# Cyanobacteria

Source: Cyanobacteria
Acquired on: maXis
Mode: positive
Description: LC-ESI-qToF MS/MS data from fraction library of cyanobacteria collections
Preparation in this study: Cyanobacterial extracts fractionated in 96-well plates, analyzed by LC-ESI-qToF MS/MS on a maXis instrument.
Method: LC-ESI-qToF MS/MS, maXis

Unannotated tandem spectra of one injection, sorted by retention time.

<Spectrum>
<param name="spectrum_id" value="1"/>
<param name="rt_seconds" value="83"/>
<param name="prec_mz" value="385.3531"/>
<mass_to_charge>119.0833 126.9829 136.9720 154.9828 174.9864 214.9883 218.9028 222.8443 227.1358 246.9278 255.0165 266.9870 269.8871 304.2563 306.1734 307.0982 307.2233 308.2253 308.9035 308.9722 326.9815 383.4343</mass_to_charge>
<h>7 7 11 7 7 18 8 7 9 9 8 11 8 8 7 7 100 22 12 10 12 7</h>
</Spectrum>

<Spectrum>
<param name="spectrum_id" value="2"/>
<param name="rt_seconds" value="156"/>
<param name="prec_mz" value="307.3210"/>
<mass_to_charge>131.0843 149.0242 161.9419 164.1165 167.1045 172.9990 173.0932 209.0796 225.1064 228.1044 230.8924 230.9590 232.9923 234.9796 245.8878 246.0656 248.9704 250.9364 264.0508 268.1531 287.0793 305.1551</mass_to_charge>
<h>21 20 20 23 20 17 17 26 17 16 19 20 19 18 20 16 22 18 18 16 17 100</h>
</Spectrum>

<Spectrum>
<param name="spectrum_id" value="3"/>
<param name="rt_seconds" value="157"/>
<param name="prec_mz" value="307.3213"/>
<mass_to_charge>101.0006 123.0759 133.9610 135.0825 163.1366 177.0552 221.1537 229.0850 230.0105 230.9619 247.1717 258.8616 261.0975 264.9988 266.9880 272.9572 305.1543</mass_to_charge>
<h>20 18 20 18 18 26 18 21 22 20 18 18 19 19 19 18 100</h>
</Spectrum>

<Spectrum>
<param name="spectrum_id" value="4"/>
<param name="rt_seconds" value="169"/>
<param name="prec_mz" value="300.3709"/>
<mass_to_charge>140.1413 140.1686 162.9722 177.9781 180.9812 189.1632 197.1354 207.1707 219.9752 220.9324 223.0935 226.9645 240.9913 241.9854 253.2170 257.2446 257.2993 264.1064 267.0797 283.2113 298.1956 298.3140</mass_to_charge>
<h>100 52 68 41 63 47 54 72 52 57 52 44 95 57 90 41 48 55 43 42 43 44</h>
</Spectrum>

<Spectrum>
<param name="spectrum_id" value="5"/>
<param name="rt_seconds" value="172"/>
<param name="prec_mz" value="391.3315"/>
<mass_to_charge>164.0709 177.1217 203.0821 219.1025 225.1174 261.1109 283.1793 289.1331 305.1376 333.1644 349.0822 355.1857 358.2224 359.1798 371.1443 372.0784 373.1968 374.2055 376.2311 389.0951 389.1957 389.2538</mass_to_charge>
<h>31 27 29 29 30 28 39 53 28 28 28 43 48 40 32 32 38 36 68 35 100 53</h>
</Spectrum>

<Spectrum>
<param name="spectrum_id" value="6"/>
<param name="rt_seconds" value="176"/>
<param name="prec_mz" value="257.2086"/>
<mass_to_charge>136.0765 155.0096 163.0813 168.0861 169.0936 178.9455 179.1031 185.0903 195.9943 200.0934 211.1112 212.1077 213.0620 213.0997 214.1234 228.0929 229.0977 229.1338 236.1068 240.1034 241.0897 242.1005</mass_to_charge>
<h>24 25 23 23 24 29 28 34 24 26 100 46 33 29 33 29 71 32 22 23 30 59</h>
</Spectrum>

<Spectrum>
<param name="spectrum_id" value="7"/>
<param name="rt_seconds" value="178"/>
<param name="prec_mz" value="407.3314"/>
<mass_to_charge>147.0758 188.0547 189.0902 193.0698 207.0970 233.1129 252.1331 273.1557 291.1513 310.1653 319.1502 327.0053 345.1666 355.1870 358.1705 358.2185 372.2341 373.1974 389.1894 390.2454 392.2538 405.1875</mass_to_charge>
<h>28 27 35 27 29 29 29 27 27 30 30 27 31 51 34 39 33 55 39 83 45 100</h>
</Spectrum>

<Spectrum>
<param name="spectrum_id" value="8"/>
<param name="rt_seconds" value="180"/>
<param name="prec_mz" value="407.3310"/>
<mass_to_charge>137.0558 149.0554 177.0825 195.0869 207.0974 250.1219 315.1487 317.1405 318.1405 319.1648 355.1877 356.2003 357.1671 358.2035 372.1859 372.2343 373.2040 375.1673 388.2334 389.1995 390.2553 405.1902</mass_to_charge>
<h>22 38 32 26 26 22 34 53 30 36 60 26 45 29 42 48 100 27 27 52 43 69</h>
</Spectrum>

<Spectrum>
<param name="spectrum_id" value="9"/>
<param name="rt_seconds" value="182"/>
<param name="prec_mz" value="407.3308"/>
<mass_to_charge>137.1024 148.0863 191.1067 205.0524 238.1357 261.1448 277.1351 278.1503 289.1458 315.1591 319.1476 337.1830 347.1862 355.1933 357.2115 371.1779 372.1924 373.2000 374.2017 390.2489 405.1849 405.2686</mass_to_charge>
<h>22 25 21 19 19 28 19 23 26 28 20 30 19 39 20 23 28 78 23 21 100 29</h>
</Spectrum>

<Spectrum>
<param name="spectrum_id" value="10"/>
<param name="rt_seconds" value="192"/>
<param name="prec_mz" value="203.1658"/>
<mass_to_charge>97.9929 98.9762 99.9445 109.0646 115.0497 124.1210 128.9483 131.0854 140.9148 143.9948 145.0951 148.0462 152.0672 159.9694 160.0499 162.9723 169.2216 173.0592 180.9821 181.0823 186.1100 188.9873</mass_to_charge>
<h>45 42 43 48 39 47 53 41 46 100 66 73 61 60 62 71 48 51 49 43 44 47</h>
</Spectrum>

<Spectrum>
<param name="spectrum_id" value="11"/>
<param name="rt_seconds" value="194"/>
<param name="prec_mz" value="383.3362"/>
<mass_to_charge>149.0957 156.0999 189.0861 201.1147 203.1031 204.1056 204.1309 221.1098 228.8459 248.9001 273.0809 303.1581 304.1601 335.2141 341.2185 344.2204 362.2086</mass_to_charge>
<h>4 4 4 5 100 14 5 14 4 4 4 5 4 5 4 5 4</h>
</Spectrum>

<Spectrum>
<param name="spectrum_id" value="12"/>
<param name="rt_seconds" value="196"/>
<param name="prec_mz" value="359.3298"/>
<mass_to_charge>107.0871 180.1341 181.1211 187.0692 203.1033 204.1090 219.8791 221.1122 261.0707 265.1953 275.2059 280.1491 287.1962 299.2012 318.2196 318.9230 331.1938 336.9322 341.1525 343.2172 357.2040 359.3254</mass_to_charge>
<h>7 67 24 7 100 10 8 14 7 7 7 8 8 7 8 18 7 11 7 8 15 7</h>
</Spectrum>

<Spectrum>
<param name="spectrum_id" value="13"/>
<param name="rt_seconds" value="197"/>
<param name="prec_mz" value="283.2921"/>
<mass_to_charge>101.0030 107.0850 108.0136 131.0944 143.0888 152.0842 157.1014 159.0145 177.0751 178.9519 188.0938 189.1615 196.0040 203.1040 204.1052 205.1309 207.0983 213.1342 247.1956 258.0844 260.1168 281.1904</mass_to_charge>
<h>8 8 9 7 7 8 7 7 6 7 7 13 7 100 10 7 9 6 7 11 11 7</h>
</Spectrum>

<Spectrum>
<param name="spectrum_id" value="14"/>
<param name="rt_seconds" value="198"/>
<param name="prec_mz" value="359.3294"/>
<mass_to_charge>119.0878 128.0797 135.1134 145.0636 159.0820 173.0629 180.1367 181.0979 181.1399 182.9824 194.0891 203.1025 204.1062 209.1393 221.1210 237.1289 239.1269 302.9915 315.1747 316.1716 339.1997 357.2048</mass_to_charge>
<h>22 21 22 25 26 25 59 28 23 24 20 78 28 23 24 43 20 20 67 41 24 100</h>
</Spectrum>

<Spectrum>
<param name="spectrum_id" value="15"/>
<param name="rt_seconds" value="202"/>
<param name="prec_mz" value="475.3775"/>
<mass_to_charge>140.0580 207.1009 209.9049 221.1613 224.0914 228.1002 265.0819 295.1779 301.1893 325.1387 339.1910 355.1855 383.1241 384.1763 398.0776 399.2147 415.2070 416.2135 443.2010 457.2148 458.2245 473.2117</mass_to_charge>
<h>52 46 44 54 49 44 47 52 45 44 76 90 50 55 44 76 74 55 67 56 91 100</h>
</Spectrum>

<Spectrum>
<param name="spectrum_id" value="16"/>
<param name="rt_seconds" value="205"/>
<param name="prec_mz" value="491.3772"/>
<mass_to_charge>175.1079 179.1121 217.1161 232.1078 258.1176 281.1453 291.0898 293.1232 331.1679 339.1872 341.1688 386.2170 397.1932 399.1841 400.1797 415.2039 417.1838 431.2016 442.2305 457.2230 459.2014 489.2078</mass_to_charge>
<h>39 23 29 28 31 56 39 27 24 29 24 38 35 25 26 29 23 27 37 95 25 100</h>
</Spectrum>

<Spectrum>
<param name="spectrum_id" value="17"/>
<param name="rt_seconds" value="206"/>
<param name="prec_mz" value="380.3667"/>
<mass_to_charge>108.8919 126.0969 146.1055 196.0998 218.1679 225.0481 245.1131 255.1378 270.1524 275.9023 293.1300 299.1980 311.1181 315.1670 323.8766 335.2464 339.1924 341.2135 342.2074 362.9052 378.2323 378.2826</mass_to_charge>
<h>57 49 48 69 47 48 47 52 43 43 44 42 47 44 52 55 48 100 48 57 44 43</h>
</Spectrum>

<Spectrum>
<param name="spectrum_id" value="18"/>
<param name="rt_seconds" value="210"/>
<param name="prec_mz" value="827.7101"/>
<mass_to_charge>269.1503 359.2173 360.2238 397.1956 415.2029 457.2193 489.2106 491.2241 492.2249</mass_to_charge>
<h>5 13 5 7 6 9 11 100 36</h>
</Spectrum>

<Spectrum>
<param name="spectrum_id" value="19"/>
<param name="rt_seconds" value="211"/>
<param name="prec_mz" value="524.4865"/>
<mass_to_charge>329.1908 338.7012 347.2032 347.7036 356.2100 356.7114 357.2120</mass_to_charge>
<h>4 5 16 7 100 53 15</h>
</Spectrum>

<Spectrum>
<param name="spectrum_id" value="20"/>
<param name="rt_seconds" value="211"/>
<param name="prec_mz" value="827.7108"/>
<mass_to_charge>203.1008 205.0890 331.1497 337.1782 340.1799 355.1866 359.2188 360.2197 361.2247 381.1977 395.1859 397.1986 415.2123 416.2087 431.1982 457.2156 459.1993 491.2257 492.2261 493.2239 494.2448 495.1931</mass_to_charge>
<h>4 4 4 6 4 7 36 12 4 6 4 16 5 4 6 6 6 100 22 21 4 7</h>
</Spectrum>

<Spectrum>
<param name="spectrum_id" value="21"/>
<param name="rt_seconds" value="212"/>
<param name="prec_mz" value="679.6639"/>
<mass_to_charge>151.0385 153.9845 247.0082 260.1235 271.0795 280.1128 288.9255 341.2061 342.2101 343.2217 344.2361 345.2025 345.2300 346.1701 353.1074 357.2107 358.2140 359.2192 360.2204 361.2254 461.1862</mass_to_charge>
<h>4 4 4 4 5 4 5 17 4 24 7 9 4 6 4 7 9 100 34 15 5</h>
</Spectrum>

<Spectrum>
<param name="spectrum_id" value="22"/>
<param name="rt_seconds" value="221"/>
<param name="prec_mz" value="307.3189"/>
<mass_to_charge>95.0490 101.0069 106.0723 107.0500 111.0767 138.9705 151.0749 183.1226 187.1426 193.1536 201.0893 215.1167 223.1630 227.1845 230.9637 248.2037 263.1693 271.1806 274.1486 280.0790 289.1313 305.1587</mass_to_charge>
<h>43 36 39 36 33 36 34 35 38 36 35 42 34 36 46 39 36 43 36 47 36 100</h>
</Spectrum>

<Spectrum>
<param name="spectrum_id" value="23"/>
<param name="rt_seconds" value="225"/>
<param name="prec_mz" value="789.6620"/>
<mass_to_charge>135.0024 177.0271 202.9895 205.1638 226.9713 251.1239 276.8813 282.1035 313.1005 326.8948 341.2029 353.1923 358.2281 360.2267 413.1588 437.1917 437.2455 438.1938 439.1917 440.2071 527.2376 748.8693</mass_to_charge>
<h>5 7 5 6 5 5 5 7 6 5 5 7 6 6 5 100 8 37 17 5 6 6</h>
</Spectrum>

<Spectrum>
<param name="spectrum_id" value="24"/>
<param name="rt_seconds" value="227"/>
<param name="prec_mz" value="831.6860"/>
<mass_to_charge>162.0718 209.0749 243.1325 261.9579 280.9147 286.8885 297.1767 334.6597 339.1918 345.1983 355.2026 394.8595 409.1804 415.2100 417.2320 437.1925 438.1953 439.2036 506.4716 605.0224 736.8622 772.2036</mass_to_charge>
<h>11 7 6 8 7 7 7 7 6 7 9 7 6 8 10 100 36 28 7 8 9 7</h>
</Spectrum>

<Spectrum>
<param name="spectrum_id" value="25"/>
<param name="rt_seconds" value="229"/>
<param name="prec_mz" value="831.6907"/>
<mass_to_charge>216.1038 240.1481 243.1295 262.0837 267.0967 271.1211 273.1823 292.9084 319.1493 343.2348 417.2193 437.1935 437.7922 438.1944 440.2030 442.2956 468.1925 654.3610 705.2101 706.3729 778.0646 808.0400</mass_to_charge>
<h>6 6 7 6 6 6 8 6 7 8 16 100 6 23 6 6 6 6 6 6 5 7</h>
</Spectrum>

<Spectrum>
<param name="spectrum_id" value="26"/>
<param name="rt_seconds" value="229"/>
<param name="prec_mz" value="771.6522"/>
<mass_to_charge>132.9846 141.0039 201.0886 217.0785 233.0387 233.0722 247.1289 325.2163 337.0769 343.2269 359.1557 360.1881 378.2236 395.2190 437.1918 438.1944 439.1990 453.1623 477.8718 531.0488 564.9141 676.8575</mass_to_charge>
<h>6 5 6 8 6 6 6 5 6 5 11 8 8 6 100 33 25 6 5 6 6 6</h>
</Spectrum>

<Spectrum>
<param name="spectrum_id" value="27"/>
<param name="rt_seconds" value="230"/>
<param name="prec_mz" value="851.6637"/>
<mass_to_charge>165.0155 226.9558 293.0953 293.1361 373.1871 399.2042 401.2461 435.2268 437.1918 438.1970 439.1941 439.2498 481.0477 497.9772 498.8256 549.7803 604.8898 662.4876 687.4374 728.6967 765.3678 848.5070</mass_to_charge>
<h>5 5 5 5 5 5 6 5 100 38 11 5 6 5 5 6 5 6 5 6 5 5</h>
</Spectrum>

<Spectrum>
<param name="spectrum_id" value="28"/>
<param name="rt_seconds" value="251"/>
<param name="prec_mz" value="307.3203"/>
<mass_to_charge>142.0785 166.9868 181.1189 187.1528 205.1206 207.1029 217.1576 218.8615 223.0997 237.9267 248.9023 248.9776 258.1588 261.1853 263.0536 263.1763 284.2959 287.1714 287.2354 291.1988 305.1583 305.2633</mass_to_charge>
<h>26 31 37 29 28 30 26 26 25 29 29 28 29 26 26 27 28 29 38 34 100 28</h>
</Spectrum>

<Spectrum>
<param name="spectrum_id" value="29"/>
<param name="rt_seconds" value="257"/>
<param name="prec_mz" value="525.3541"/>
<mass_to_charge>96.0819 133.0609 137.0819 138.1229 139.1338 162.1332 172.1170 173.1261 206.0515 236.0411 273.1444 274.0893 274.2825 275.0930 276.0870 277.1369 330.1736 385.2027 431.9516 468.3101 468.8786 511.3882</mass_to_charge>
<h>6 6 7 6 21 7 7 6 10 6 7 100 7 18 11 6 7 6 8 6 7 6</h>
</Spectrum>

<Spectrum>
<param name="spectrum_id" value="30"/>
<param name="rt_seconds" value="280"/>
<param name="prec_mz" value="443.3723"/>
<mass_to_charge>125.0593 131.0843 149.1313 157.0950 159.1239 188.1175 199.1465 200.1192 240.1480 240.1881 243.1047 254.1406 271.1539 321.8925 323.1983 324.1994 363.0649 383.2189 384.2234 394.8331 398.1927 413.2123</mass_to_charge>
<h>9 7 6 9 7 7 7 8 8 7 6 6 6 7 36 21 6 100 41 7 7 8</h>
</Spectrum>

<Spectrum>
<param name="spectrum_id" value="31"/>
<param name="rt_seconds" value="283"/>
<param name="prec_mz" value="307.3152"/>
<mass_to_charge>121.0731 137.0714 147.0802 149.0873 158.9757 164.0096 194.1300 209.1205 212.7876 217.9263 221.1189 235.1403 250.9405 256.1775 261.1405 261.1835 263.1635 267.1290 268.2129 272.9355 305.1616 305.3020</mass_to_charge>
<h>30 32 30 26 25 33 30 40 38 32 30 33 39 32 24 22 28 25 25 25 100 27</h>
</Spectrum>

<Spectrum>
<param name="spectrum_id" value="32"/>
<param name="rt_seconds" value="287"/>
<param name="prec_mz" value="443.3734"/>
<mass_to_charge>145.1030 169.1042 197.1287 199.1102 211.1600 227.1780 233.1849 234.1399 251.1712 281.1868 318.1271 321.1866 323.1961 326.9456 381.2049 382.1984 383.2180 384.2203 399.2099 408.2448 427.3577 441.2247</mass_to_charge>
<h>25 20 11 11 14 12 12 15 12 16 14 36 45 11 67 20 100 50 18 12 12 94</h>
</Spectrum>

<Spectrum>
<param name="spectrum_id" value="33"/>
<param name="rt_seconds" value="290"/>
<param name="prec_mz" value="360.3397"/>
<mass_to_charge>105.0699 115.0518 123.1202 135.1128 146.0978 157.0977 166.0668 187.1584 209.1326 223.1292 255.1665 255.2047 280.3355 283.1994 286.2238 300.1105 300.1838 301.2139 302.2264 325.2177 343.2289 351.1956</mass_to_charge>
<h>70 48 64 51 46 45 69 51 97 46 58 83 46 67 67 57 49 47 63 55 100 48</h>
</Spectrum>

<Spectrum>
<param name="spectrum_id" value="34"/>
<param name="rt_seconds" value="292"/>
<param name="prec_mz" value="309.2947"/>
<mass_to_charge>148.0827 149.0912 164.1171 165.1255 166.0933 167.1038 195.0297 195.1030 207.0940 221.1145 223.1270 233.1791 234.1249 235.1291 236.1338 247.0815 268.2232 285.1833 291.1945 292.2026 293.2071 307.2228</mass_to_charge>
<h>10 84 8 12 27 14 8 15 8 11 8 8 7 100 11 8 12 7 17 9 15 99</h>
</Spectrum>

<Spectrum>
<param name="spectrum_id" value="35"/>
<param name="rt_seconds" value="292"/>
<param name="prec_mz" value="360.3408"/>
<mass_to_charge>98.0018 105.0691 116.0669 139.0667 140.0518 149.9198 152.0489 155.0843 157.0180 164.0509 166.0754 175.1497 185.1268 204.1533 206.1052 230.1755 276.1825 283.2041 297.0885 322.1037 328.2036 329.2191</mass_to_charge>
<h>61 59 72 57 67 54 51 52 57 53 52 100 55 59 57 61 61 57 51 54 61 60</h>
</Spectrum>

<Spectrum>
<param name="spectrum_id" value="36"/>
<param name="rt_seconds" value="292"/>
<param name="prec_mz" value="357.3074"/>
<mass_to_charge>71.8881 97.0038 106.0675 119.0807 131.0777 156.8933 157.1003 172.0015 172.9762 197.1192 217.2080 227.1513 235.0740 260.1487 283.1910 293.7270 298.1559 328.2187 337.1808 339.9191 341.1969 355.2163</mass_to_charge>
<h>74 71 65 64 67 68 62 78 65 67 72 65 100 68 64 77 70 74 68 72 84 81</h>
</Spectrum>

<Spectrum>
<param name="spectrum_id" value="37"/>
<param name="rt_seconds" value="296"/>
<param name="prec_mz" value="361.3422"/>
<mass_to_charge>97.1018 123.0253 135.0759 142.0784 159.1192 180.1083 181.0899 204.1532 227.1063 241.1916 279.1685 281.1490 281.2023 298.1971 299.1565 299.1891 315.2241 317.2563 319.1360 323.2044 347.2581 359.2230</mass_to_charge>
<h>25 23 29 26 24 25 25 24 28 24 35 25 28 26 24 23 24 25 25 24 28 100</h>
</Spectrum>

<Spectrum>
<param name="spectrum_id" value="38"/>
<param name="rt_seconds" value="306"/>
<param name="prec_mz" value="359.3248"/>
<mass_to_charge>105.0666 121.0998 143.0818 147.1266 151.1141 155.0805 159.1188 161.0931 161.1284 169.0942 217.1261 255.1319 263.2033 270.1923 279.1819 283.1277 298.1768 325.2184 342.2160 343.2241 356.2101 357.1996</mass_to_charge>
<h>44 44 59 51 47 100 69 49 44 44 44 50 44 50 52 47 45 44 44 60 45 74</h>
</Spectrum>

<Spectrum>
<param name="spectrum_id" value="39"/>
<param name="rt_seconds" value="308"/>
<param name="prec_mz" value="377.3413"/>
<mass_to_charge>111.0424 161.0956 179.1041 185.0938 219.1507 223.1491 231.1330 232.1535 235.1271 243.1456 247.1673 263.1609 289.1350 289.1770 313.8235 331.1871 332.1915 342.2172 359.2223 360.2200 361.2326 375.2150</mass_to_charge>
<h>7 6 8 6 7 9 10 6 36 7 7 21 7 11 8 100 30 12 18 16 6 10</h>
</Spectrum>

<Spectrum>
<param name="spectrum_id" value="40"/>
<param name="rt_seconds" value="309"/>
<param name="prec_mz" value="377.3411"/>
<mass_to_charge>122.0323 151.0746 181.0935 221.1199 225.1291 235.1317 236.0962 257.1541 263.1568 275.1613 276.1645 289.1760 290.1829 319.1829 326.7775 331.1860 332.1907 346.2103 359.2142 359.2699 360.2251 375.2120</mass_to_charge>
<h>8 8 8 10 8 18 8 10 8 8 8 8 8 12 8 100 21 9 19 8 19 19</h>
</Spectrum>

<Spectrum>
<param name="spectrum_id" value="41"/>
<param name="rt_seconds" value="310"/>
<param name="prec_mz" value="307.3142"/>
<mass_to_charge>121.0955 135.0790 150.9327 157.0995 167.1388 177.0910 177.1297 207.0950 214.0704 219.2068 249.1829 249.9593 261.1468 262.1841 268.7847 278.9984 289.1183 292.0147 305.1088 305.1573 305.2076 305.2452</mass_to_charge>
<h>22 26 23 27 29 24 26 22 24 26 29 24 26 26 21 26 23 26 23 100 39 20</h>
</Spectrum>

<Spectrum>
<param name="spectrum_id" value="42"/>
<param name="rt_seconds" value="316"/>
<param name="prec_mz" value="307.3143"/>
<mass_to_charge>105.0741 137.0603 147.1097 150.1344 166.0553 177.1243 178.1220 195.1355 203.1455 213.1252 217.1612 235.1644 243.1067 264.1466 268.1097 272.1646 288.2527 289.1653 291.0836 291.1312 297.1505 305.1626</mass_to_charge>
<h>72 37 34 39 41 45 54 34 43 38 36 38 38 38 34 39 39 38 39 35 34 100</h>
</Spectrum>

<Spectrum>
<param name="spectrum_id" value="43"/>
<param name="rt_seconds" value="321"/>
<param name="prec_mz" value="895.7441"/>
<mass_to_charge>130.0412 185.1337 219.0979 225.1559 264.9235 265.1146 283.2068 316.2039 317.2095 323.1968 339.1708 339.1985 382.2078 397.1916 457.2198 459.2354 460.2341 461.2440 493.2242 805.2435 867.4914 893.4728</mass_to_charge>
<h>7 7 7 9 7 8 8 7 7 7 8 20 8 10 11 100 34 10 9 7 8 12</h>
</Spectrum>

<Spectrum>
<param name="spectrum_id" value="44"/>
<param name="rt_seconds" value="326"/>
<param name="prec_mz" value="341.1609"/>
<mass_to_charge>119.0852 137.1023 142.0738 145.1040 155.0795 157.0954 170.1177 174.0588 191.1483 197.1306 211.1113 212.1185 226.1331 229.1199 231.1300 262.7387 270.2217 279.1694 298.1948 300.0316 319.1222 339.1849</mass_to_charge>
<h>50 48 48 62 48 52 48 57 70 59 55 48 61 51 67 54 53 72 49 49 94 100</h>
</Spectrum>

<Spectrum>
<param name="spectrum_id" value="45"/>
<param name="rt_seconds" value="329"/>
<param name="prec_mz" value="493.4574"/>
<mass_to_charge>151.0748 163.1150 172.0883 173.0793 175.0081 177.0302 191.0195 201.0868 202.0755 237.8577 248.2076 259.1077 279.1818 293.2610 307.2191 323.1591 376.8816 389.0017 477.3418 490.3793 490.8067 491.2212</mass_to_charge>
<h>64 47 59 100 72 64 58 49 62 47 50 53 51 56 46 54 64 46 55 50 50 69</h>
</Spectrum>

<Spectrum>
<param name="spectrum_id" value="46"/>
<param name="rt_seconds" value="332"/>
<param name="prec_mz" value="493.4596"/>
<mass_to_charge>115.0770 135.0208 147.1173 152.9465 187.1102 187.9930 220.9306 251.0809 259.1173 269.1376 297.1868 322.1477 323.2020 353.4226 381.1812 413.1658 447.8272 450.0151 458.8199 459.4850 473.3379 490.1947</mass_to_charge>
<h>60 82 72 60 70 82 61 60 63 75 87 73 61 64 84 73 72 61 63 100 64 66</h>
</Spectrum>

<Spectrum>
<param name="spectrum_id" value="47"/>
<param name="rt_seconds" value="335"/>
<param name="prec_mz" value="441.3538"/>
<mass_to_charge>107.0846 121.0979 135.1156 147.1221 175.1055 183.1165 239.1789 245.1140 299.2010 317.0860 321.1803 322.1907 369.1425 378.7340 381.2023 382.1568 382.2031 394.3212 401.2282 425.2357 439.2129 439.2618</mass_to_charge>
<h>12 12 13 13 12 14 14 16 29 12 58 16 13 18 100 15 29 14 12 15 68 23</h>
</Spectrum>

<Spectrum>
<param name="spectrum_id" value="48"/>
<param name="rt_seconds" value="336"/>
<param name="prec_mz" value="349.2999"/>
<mass_to_charge>95.0466 95.0835 121.0979 137.0932 151.0894 174.8923 194.1145 195.0637 213.1228 221.1113 227.0980 259.0627 271.2404 279.1551 279.9368 291.0809 291.1862 299.1988 307.9203 319.8661 347.1544 347.2194</mass_to_charge>
<h>52 49 54 49 43 43 46 49 52 61 45 43 51 84 46 47 54 47 62 48 52 100</h>
</Spectrum>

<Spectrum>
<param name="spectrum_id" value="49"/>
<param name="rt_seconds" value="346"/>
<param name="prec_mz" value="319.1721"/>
<mass_to_charge>103.0574 116.0609 126.0527 127.0533 131.0514 132.9871 148.0309 155.0586 156.0687 161.0076 186.0990 187.1482 191.0163 201.1262 203.1459 209.1131 275.2000 285.1372 293.0872 300.9151 317.2049 317.2686</mass_to_charge>
<h>61 27 23 60 26 21 20 49 31 20 21 22 88 21 26 20 24 22 23 25 100 47</h>
</Spectrum>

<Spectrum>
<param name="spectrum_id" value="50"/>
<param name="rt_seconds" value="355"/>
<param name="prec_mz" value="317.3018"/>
<mass_to_charge>107.0824 113.0983 119.0853 125.0198 129.0879 134.9767 147.0797 149.0930 157.1031 164.9163 185.1311 187.1064 191.0138 199.1080 199.1473 215.9026 227.8870 263.2585 265.1828 277.2135 299.1898 315.2242</mass_to_charge>
<h>11 12 11 12 11 11 11 15 15 11 16 12 11 15 13 11 13 15 14 12 13 100</h>
</Spectrum>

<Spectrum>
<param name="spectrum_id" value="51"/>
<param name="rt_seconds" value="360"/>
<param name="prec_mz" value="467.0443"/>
<mass_to_charge>132.9743 135.0732 169.9938 183.9966 185.9927 186.9961 202.0050 231.1399 244.1558 247.1714 255.9517 257.9457 258.9511 259.9454 261.9382 274.9713 276.9701 426.9338 428.9316 463.9141 464.2746 464.9082</mass_to_charge>
<h>12 7 7 26 20 7 7 8 9 8 9 30 12 43 11 16 10 9 13 27 9 100</h>
</Spectrum>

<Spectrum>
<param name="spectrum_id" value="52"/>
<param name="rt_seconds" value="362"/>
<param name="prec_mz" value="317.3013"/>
<mass_to_charge>69.0491 116.0567 131.1056 145.0997 154.1325 155.0875 156.0876 159.0195 159.1206 175.0768 176.1050 191.0224 197.1313 209.1537 227.1613 228.1880 239.1208 258.1544 281.1943 292.0972 300.1981 315.2235</mass_to_charge>
<h>13 10 11 12 10 12 11 10 14 11 12 12 10 10 12 13 12 11 13 11 12 100</h>
</Spectrum>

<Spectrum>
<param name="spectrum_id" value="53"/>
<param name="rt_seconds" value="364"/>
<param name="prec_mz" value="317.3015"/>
<mass_to_charge>88.9747 115.0536 125.1268 139.0690 150.0520 153.1239 183.1148 187.1076 195.1167 199.1112 233.1102 243.0937 249.2370 251.0748 285.1779 292.1379 297.9340 299.2049 300.2221 311.2113 315.1135 315.2257</mass_to_charge>
<h>15 13 11 13 14 12 15 11 11 11 13 11 15 14 13 16 15 18 11 13 25 100</h>
</Spectrum>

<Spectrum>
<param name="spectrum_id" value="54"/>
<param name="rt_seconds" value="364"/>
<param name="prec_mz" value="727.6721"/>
<mass_to_charge>135.1134 142.0577 162.0547 167.0647 221.9615 243.9724 275.1145 316.2012 317.0190 322.2658 325.0757 325.1762 327.2353 328.2114 365.2046 403.2453 427.2448 435.1982 435.2687 443.2709 521.1338 640.3054</mass_to_charge>
<h>60 60 100 82 60 64 63 61 81 60 85 70 60 60 61 69 67 60 60 73 69 69</h>
</Spectrum>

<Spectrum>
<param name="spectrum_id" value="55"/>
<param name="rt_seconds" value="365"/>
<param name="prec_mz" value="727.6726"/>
<mass_to_charge>197.1314 243.1156 243.2215 309.0497 315.2187 318.2143 343.1566 396.2603 421.2291 430.2361 434.9330 465.2787 468.9941 540.0662 586.1370 629.8019 641.7820 660.8459 664.1105 674.9009 702.3312 725.4929</mass_to_charge>
<h>82 96 78 74 74 94 88 84 76 88 82 78 98 92 76 90 100 86 84 80 84 80</h>
</Spectrum>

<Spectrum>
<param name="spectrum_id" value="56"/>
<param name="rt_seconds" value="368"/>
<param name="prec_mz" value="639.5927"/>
<mass_to_charge>133.1045 164.0773 174.0308 185.1373 231.0949 234.9033 245.1053 268.9621 287.1271 293.1016 299.1549 305.1657 309.2179 311.1908 359.8259 361.2296 362.2371 439.2260 472.1581 567.4117 603.5775 616.0768</mass_to_charge>
<h>46 45 44 47 42 39 42 42 49 40 40 47 43 40 38 100 49 42 40 38 46 58</h>
</Spectrum>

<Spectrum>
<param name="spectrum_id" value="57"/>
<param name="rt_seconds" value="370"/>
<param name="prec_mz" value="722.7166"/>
<mass_to_charge>197.0926 206.9272 213.1119 219.0901 221.1269 226.9459 231.1131 247.2030 251.0406 260.1151 275.9408 281.9354 291.2211 304.1414 335.1584 361.2285 362.2289 380.2119 411.2403 607.6711 662.7891 669.0273</mass_to_charge>
<h>28 32 32 30 28 25 31 29 29 30 25 28 50 30 31 100 47 26 28 26 25 28</h>
</Spectrum>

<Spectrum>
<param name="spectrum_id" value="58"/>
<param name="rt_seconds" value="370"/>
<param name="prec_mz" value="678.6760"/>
<mass_to_charge>158.9647 164.1106 165.0882 229.0790 247.0436 247.2002 254.1078 263.9412 285.9518 291.2333 318.2360 335.1304 337.0990 342.1443 343.1396 356.9109 361.2384 363.1854 364.2478 372.2542 398.9030 435.2489</mass_to_charge>
<h>62 57 61 62 65 61 58 60 60 68 58 91 64 65 90 66 97 100 57 57 57 58</h>
</Spectrum>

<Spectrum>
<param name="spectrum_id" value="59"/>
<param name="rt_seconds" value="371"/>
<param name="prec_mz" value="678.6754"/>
<mass_to_charge>133.0847 189.1686 192.0722 247.2065 321.1392 333.2118 333.2709 335.1223 343.1477 344.1518 361.2337 362.2377 364.2444 371.1959 381.1984 403.2374 419.1869 612.7489 661.4655 663.2817 663.4661 664.4761</mass_to_charge>
<h>28 18 19 21 21 34 24 51 28 20 100 35 20 24 21 31 23 19 26 19 23 21</h>
</Spectrum>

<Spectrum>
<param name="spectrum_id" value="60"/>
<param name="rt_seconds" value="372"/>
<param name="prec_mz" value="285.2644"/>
<mass_to_charge>105.0716 119.0851 121.0995 131.0835 145.1005 149.1109 149.1344 157.1008 159.1169 161.1322 169.1006 172.1205 173.1309 175.1484 185.1284 189.1606 195.1140 211.1518 242.1969 265.2646 267.2123 268.2116</mass_to_charge>
<h>19 38 16 22 34 16 25 39 18 23 23 20 25 33 20 37 26 36 17 17 100 25</h>
</Spectrum>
